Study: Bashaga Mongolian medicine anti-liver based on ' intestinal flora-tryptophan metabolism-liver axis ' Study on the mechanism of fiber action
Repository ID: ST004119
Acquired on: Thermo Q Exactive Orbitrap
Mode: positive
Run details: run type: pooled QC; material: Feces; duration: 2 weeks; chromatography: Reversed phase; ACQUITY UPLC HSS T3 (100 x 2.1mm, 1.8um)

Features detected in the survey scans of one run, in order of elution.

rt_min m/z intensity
0.79 155.975 1.1e6
0.79 111.969 9.7e5
0.79 126.972 8.9e5
0.79 140.951 7.8e5
0.79 178.991 5.3e5
0.83 139.963 2.0e6
0.83 107.951 7.7e5
0.83 116.967 2.8e5
0.83 159.962 1.7e5
0.90 126.972 6.9e5
0.97 221.931 1.5e6
0.97 244.947 9.7e5
0.97 112.113 8.6e5
0.97 249.926 7.1e5
0.97 145.010 7.1e5
0.97 204.928 5.7e5
0.97 110.003 3.9e5
0.97 227.944 3.2e5
0.97 271.916 2.7e5
1.00 273.950 2.6e6
1.00 141.051 2.4e6
1.00 258.990 2.0e6
1.00 245.995 1.7e6
1.00 124.041 1.7e6
1.00 174.025 1.4e6
1.00 469.915 1.3e6
1.00 248.901 1.3e6
1.00 129.015 1.1e6
1.00 214.005 8.0e5
1.00 230.890 7.7e5
1.00 242.951 7.3e5
1.00 167.013 7.2e5
1.00 156.051 7.0e5
1.00 220.944 6.9e5
1.00 272.942 5.6e5
1.00 230.928 5.6e5
1.00 272.903 5.6e5
1.00 259.975 5.2e5
1.00 160.046 5.2e5
1.00 133.035 4.8e5
1.00 162.007 3.2e5
1.04 261.005 2.6e6
1.04 147.025 2.5e6
1.04 304.969 2.5e6
1.04 114.988 2.5e6
1.04 240.953 2.0e6
1.04 302.936 1.9e6
1.04 372.944 1.9e6
1.04 416.917 1.9e6
1.04 142.035 1.8e6
1.04 258.964 1.8e6
1.04 468.914 1.6e6
1.04 382.928 1.6e6
1.04 270.945 1.4e6
1.04 330.931 1.4e6
1.04 470.912 1.3e6
1.04 284.926 1.3e6
1.04 269.949 1.2e6
1.04 184.960 1.1e6
1.04 183.963 1.1e6
1.04 398.906 1.1e6
1.04 348.942 1.0e6
1.04 214.918 1.0e6
1.04 246.979 9.7e5
1.04 374.941 9.7e5
1.04 440.919 9.5e5
1.04 204.968 9.3e5
1.04 332.964 9.2e5
1.04 260.010 9.2e5
1.04 384.925 9.0e5
1.04 120.981 8.5e5
1.04 162.994 8.2e5
1.04 312.920 6.3e5
1.04 484.891 5.8e5
1.04 214.912 5.1e5
1.04 309.975 5.0e5
1.04 253.943 1.8e5
1.07 129.139 1.9e6
1.07 131.129 1.9e6
1.07 235.974 1.6e6
1.07 126.103 1.6e6
1.07 318.909 8.2e5
1.07 109.077 6.4e5
1.07 314.954 6.3e5
1.07 147.149 4.8e5
1.07 170.041 3.9e5
1.07 290.914 3.7e5
1.11 168.077 1.7e6
1.11 215.088 1.1e6
1.11 317.115 9.2e5
1.11 301.141 2.4e5
1.14 239.151 1.7e6
1.14 156.150 1.1e6
1.14 227.116 9.4e5
1.14 170.093 3.9e5
1.14 275.171 2.2e5
1.18 182.093 1.4e6
1.18 309.166 1.2e6
1.18 110.072 6.0e5
1.18 318.130 2.5e5
1.21 106.050 1.9e6
1.21 392.167 8.1e5
1.25 134.118 2.1e6
1.25 269.161 1.9e6
1.25 262.050 1.5e6
1.25 273.145 1.5e6
1.25 304.151 1.4e6
1.25 291.155 1.1e6
1.25 319.151 4.7e5
1.25 210.088 4.3e5
1.25 280.130 4.3e5
1.25 194.139 4.1e5
1.25 272.197 4.0e5
1.28 198.085 2.6e6
1.28 187.144 2.4e6
1.28 192.056 2.3e6
1.28 132.066 2.2e6
1.28 224.113 2.1e6
1.28 193.119 1.9e6
1.28 167.074 1.7e6
1.28 249.127 1.5e6
1.28 272.964 1.5e6
1.28 305.125 1.3e6
1.28 131.930 1.0e6
1.28 143.019 9.8e5
1.28 134.045 9.3e5
1.28 265.023 9.1e5
1.28 321.130 9.0e5
1.28 149.941 8.4e5
1.28 302.135 7.7e5
1.28 255.145 7.6e5
1.28 247.166 7.6e5
1.28 272.124 6.6e5
1.28 262.140 6.3e5
1.28 276.167 6.2e5
1.28 246.156 6.2e5
1.28 222.135 6.1e5
1.28 216.063 6.1e5
1.28 230.187 6.0e5
1.28 175.144 5.6e5
1.28 210.043 5.2e5
1.28 166.108 4.6e5
1.28 349.161 4.2e5
1.28 286.176 4.1e5
1.28 136.097 3.8e5
1.28 244.129 3.8e5
1.28 240.098 3.7e5
1.28 269.125 3.6e5
1.28 263.088 2.9e5
1.32 399.145 2.6e6
1.32 180.087 2.5e6
1.32 113.071 2.5e6
1.32 134.081 2.3e6
1.32 199.025 2.3e6
1.32 200.044 2.3e6
1.32 208.118 2.2e6
1.32 288.228 2.2e6
1.32 166.054 2.2e6
1.32 146.081 2.2e6
1.32 231.145 2.1e6
1.32 415.054 2.1e6
1.32 290.076 2.0e6
1.32 355.032 1.9e6
1.32 132.959 1.9e6
1.32 258.110 1.7e6
1.32 200.176 1.7e6
1.32 218.103 1.6e6
1.32 302.171 1.6e6
1.32 206.139 1.5e6
1.32 260.197 1.5e6
1.32 192.123 1.5e6
1.32 104.071 1.4e6
1.32 330.119 1.4e6
1.32 233.982 1.4e6
1.32 303.155 1.2e6
1.32 194.103 1.2e6
1.32 316.103 1.1e6
1.32 236.113 1.1e6
1.32 253.001 1.1e6
1.32 275.160 1.1e6
1.32 333.166 1.1e6
1.32 432.172 1.1e6
1.32 239.139 1.0e6
1.32 198.969 9.2e5
1.32 233.064 9.0e5
1.32 204.098 8.2e5
1.32 275.993 7.9e5
1.32 220.975 7.8e5
1.32 234.098 7.8e5
1.32 328.187 7.8e5
1.32 114.055 7.7e5
1.32 196.108 7.6e5
1.32 308.134 7.6e5
1.32 234.109 7.4e5
1.32 252.108 7.3e5
1.32 217.155 7.0e5
1.32 279.000 7.0e5
1.32 215.972 6.8e5
1.32 289.187 6.7e5
1.32 262.985 6.3e5
1.32 261.145 6.2e5
1.32 229.155 6.1e5
1.32 230.103 6.0e5
1.32 245.077 5.7e5
1.32 226.119 5.7e5
1.32 229.119 5.6e5
1.32 259.129 5.4e5
1.32 229.988 5.4e5
1.32 286.140 5.3e5
1.32 326.145 4.9e5
1.32 158.093 4.9e5
1.32 233.150 4.9e5
1.32 296.134 4.7e5
1.32 278.124 4.7e5
1.32 315.155 4.6e5
1.32 120.102 4.6e5
1.32 207.098 4.6e5
1.32 130.098 4.5e5
1.32 290.009 4.4e5
1.32 257.125 4.3e5
1.32 230.077 4.3e5
1.32 173.961 3.5e5
1.32 263.160 3.5e5
1.32 293.135 3.4e5
1.32 228.171 3.3e5
1.32 199.108 3.1e5
1.32 344.146 2.9e5
1.32 256.129 2.7e5
1.32 151.087 2.6e5
1.35 242.114 2.7e6
1.35 421.020 2.3e6
1.35 186.969 2.2e6
1.35 114.067 2.1e6
1.35 193.025 1.9e6
1.35 215.103 1.7e6
1.35 185.039 1.6e6
1.35 325.022 1.4e6
1.35 222.990 1.3e6
1.35 240.956 1.2e6
1.35 335.095 1.2e6
1.35 220.082 1.1e6
1.35 204.980 1.1e6
1.35 184.020 9.7e5
1.35 358.161 9.3e5
1.35 144.959 9.1e5
1.35 385.043 8.7e5
1.35 290.087 7.8e5
1.35 216.980 7.6e5
1.35 490.177 7.6e5
1.35 158.081 7.6e5
1.35 307.012 7.5e5
1.35 219.035 7.2e5
1.35 307.150 6.8e5
1.35 153.103 6.8e5
1.35 213.124 6.8e5
1.35 236.150 6.5e5
1.35 243.146 5.7e5
1.35 282.119 5.5e5
1.35 154.967 5.4e5
1.35 238.129 5.3e5
1.35 171.113 4.9e5
1.35 402.162 4.7e5
1.35 314.135 4.5e5
1.35 238.155 4.2e5
1.35 167.975 4.0e5
1.35 276.192 4.0e5
1.35 185.961 3.9e5
1.35 307.114 3.5e5
1.35 157.097 3.4e5
1.35 203.972 3.3e5
1.35 160.953 2.9e5
1.35 139.039 2.9e5
1.39 263.993 2.1e6
1.39 202.192 2.1e6
1.39 173.042 1.7e6
1.39 162.076 1.5e6
1.39 115.039 1.4e6
1.39 250.129 9.6e5
1.39 133.060 8.2e5
1.39 133.050 7.9e5
1.39 177.087 7.1e5
1.39 291.138 7.0e5
1.39 150.077 4.6e5
1.39 189.087 4.2e5
1.39 462.182 3.9e5
1.39 102.092 3.6e5
1.39 248.990 3.4e5
1.39 229.071 3.4e5
1.39 169.015 3.1e5
1.42 163.060 2.4e6
1.42 292.103 2.4e6
1.42 739.159 2.1e6
1.42 433.020 2.1e6
1.42 266.124 1.9e6
1.42 266.066 1.9e6
1.42 174.076 1.9e6
1.42 277.001 1.8e6
1.42 280.052 1.6e6
1.42 221.113 1.5e6
1.42 206.995 1.5e6
1.42 362.097 1.4e6
1.42 265.046 1.2e6
1.42 164.985 1.1e6
1.42 216.123 9.7e5
1.42 203.103 9.1e5
1.42 234.134 9.1e5
1.42 281.071 8.3e5
1.42 338.182 8.1e5
1.42 235.093 8.1e5
1.42 435.017 6.3e5
1.42 248.124 5.6e5
1.42 192.087 5.1e5
1.42 324.129 4.4e5
1.42 161.030 4.3e5
1.42 264.108 3.9e5
1.42 218.995 3.3e5
1.45 126.055 2.3e6
1.45 342.140 1.7e6
1.45 397.043 1.7e6
1.45 161.092 1.6e6
1.45 309.570 1.5e6
1.45 337.022 1.5e6
1.45 396.035 1.2e6
1.45 205.082 9.6e5
1.45 618.132 8.8e5
1.45 303.167 8.5e5
1.45 220.118 8.4e5
1.45 547.097 8.3e5
1.45 355.078 8.3e5
1.45 456.056 7.9e5
1.45 248.113 7.4e5
1.45 337.160 7.4e5
1.45 367.033 7.4e5
1.45 276.017 7.3e5
1.45 215.996 6.4e5
1.45 289.092 6.0e5
1.45 262.104 5.9e5
1.45 258.006 5.2e5
1.45 187.072 4.6e5
1.45 277.140 4.4e5
1.45 406.132 4.3e5
1.45 271.046 4.2e5
1.45 217.082 2.6e5
1.45 121.029 2.3e5
1.49 255.134 2.1e6
1.49 188.092 1.5e6
1.49 405.187 1.5e6
1.49 239.081 1.2e6
1.49 330.140 1.2e6
1.49 366.140 1.1e6
1.49 384.150 1.0e6
1.49 143.082 9.7e5
1.49 182.056 9.4e5
1.49 337.107 8.9e5
1.49 320.145 8.8e5
1.49 522.204 8.4e5
1.49 322.022 7.9e5
1.49 216.098 7.8e5
1.49 142.086 7.7e5
1.49 413.038 7.4e5
1.49 532.137 6.9e5
1.49 230.114 6.6e5
1.49 487.167 6.5e5
1.49 247.140 6.4e5
1.49 231.098 6.0e5
1.49 109.029 5.9e5
1.49 200.092 5.7e5
1.49 371.182 5.1e5
1.49 218.114 5.1e5
1.49 258.145 4.8e5
1.49 265.092 4.6e5
1.49 191.103 4.4e5
1.49 113.024 4.3e5
1.49 254.114 4.3e5
1.49 241.130 4.2e5
1.49 113.000 4.0e5
1.49 228.098 4.0e5
1.49 291.119 3.8e5
1.49 274.104 3.7e5
1.49 436.105 3.5e5
1.49 259.081 3.4e5
1.49 129.055 3.3e5
1.49 439.053 3.3e5
1.49 301.140 3.0e5
1.49 241.071 2.8e5
1.49 299.135 2.8e5
1.49 226.192 2.5e5
1.52 266.160 2.6e6
1.52 245.113 2.6e6
1.52 219.098 2.5e6
1.52 302.244 2.5e6
1.52 290.135 2.4e6
1.52 190.108 2.4e6
1.52 140.071 2.4e6
1.52 246.109 2.3e6
1.52 175.108 2.2e6
1.52 154.050 2.0e6
1.52 303.119 1.8e6
1.52 280.139 1.7e6
1.52 149.131 1.5e6
